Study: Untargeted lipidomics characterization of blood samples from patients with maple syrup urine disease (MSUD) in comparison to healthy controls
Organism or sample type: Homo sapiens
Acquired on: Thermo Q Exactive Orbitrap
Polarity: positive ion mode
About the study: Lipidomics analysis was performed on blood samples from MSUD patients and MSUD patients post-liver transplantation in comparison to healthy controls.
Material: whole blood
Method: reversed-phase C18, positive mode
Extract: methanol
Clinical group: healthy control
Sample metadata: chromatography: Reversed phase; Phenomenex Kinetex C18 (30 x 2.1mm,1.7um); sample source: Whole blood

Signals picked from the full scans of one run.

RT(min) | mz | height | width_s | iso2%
4.78 | 221.1236 | 4.6e4 | 7 | -
4.78 | 185.0823 | 4.4e4 | 8 | -
4.78 | 487.3616 | 3.9e4 | 7 | -
4.78 | 247.1142 | 3.9e4 | 5 | -
4.78 | 230.2482 | 3.5e4 | 72 | -
4.78 | 218.0704 | 3.2e4 | 5 | -
4.78 | 146.1542 | 2.9e4 | 64 | -
4.78 | 503.3349 | 2.5e4 | 55 | -
4.78 | 783.5732 | 2.1e4 | 8 | -
4.78 | 612.9853 | 2.1e4 | 9 | -
4.78 | 762.5955 | 1.9e4 | 5 | -
4.78 | 385.3794 | 1.9e4 | 5 | -
4.78 | 459.3088 | 1.8e4 | 12 | -
4.80 | 368.4257 | 1.2e5 | 8 | -
4.80 | 284.3316 | 1.2e5 | 7 | -
4.80 | 225.1086 | 9.7e4 | 7 | -
4.80 | 413.2666 | 8.9e4 | 52 | -
4.80 | 339.1405 | 8.7e4 | 5 | -
4.80 | 263.1345 | 8.6e4 | 7 | -
4.80 | 331.2095 | 8.1e4 | 13 | -
4.80 | 186.0798 | 6.8e4 | 7 | -
4.80 | 342.3372 | 6.7e4 | 8 | -
4.80 | 165.0513 | 6.5e4 | 5 | -
4.80 | 357.1475 | 5.5e4 | 5 | -
4.80 | 366.3373 | 4.9e4 | 8 | -
4.80 | 370.3687 | 4.0e4 | 7 | -
4.80 | 399.3089 | 3.5e4 | 5 | -
4.80 | 312.3629 | 3.0e4 | 5 | -
4.80 | 340.3943 | 2.9e4 | 5 | -
4.80 | 368.3530 | 2.9e4 | 7 | -
4.80 | 441.2982 | 2.5e4 | 25 | -
4.80 | 305.1575 | 2.3e4 | 7 | -
4.82 | 146.1655 | 2.6e5 | 5 | -
4.82 | 233.1500 | 1.5e5 | 4 | -
4.82 | 145.0975 | 1.2e5 | 4 | -
4.82 | 261.1312 | 1.2e5 | 11 | -
4.82 | 350.0157 | 7.6e4 | 5 | -
4.82 | 227.2235 | 6.8e4 | 5 | -
4.82 | 349.0182 | 5.9e4 | 10 | -
4.82 | 158.1655 | 5.0e4 | 7 | -
4.82 | 780.5899 | 2.4e4 | 7 | -
4.84 | 133.1338 | 4.4e4 | 5 | -
4.84 | 267.2069 | 1.2e4 | 8 | -
4.87 | 768.5545 | 2.7e4 | 9 | -
4.87 | 1367.9607 | 1.8e4 | 5 | -
4.87 | 766.5390 | 1.7e4 | 8 | -
4.87 | 985.5606 | 1.7e4 | 5 | -
4.87 | 165.1389 | 1.3e4 | 7 | -
4.87 | 724.5284 | 1.2e4 | 8 | -
4.89 | 432.2809 | 1.0e4 | 7 | -
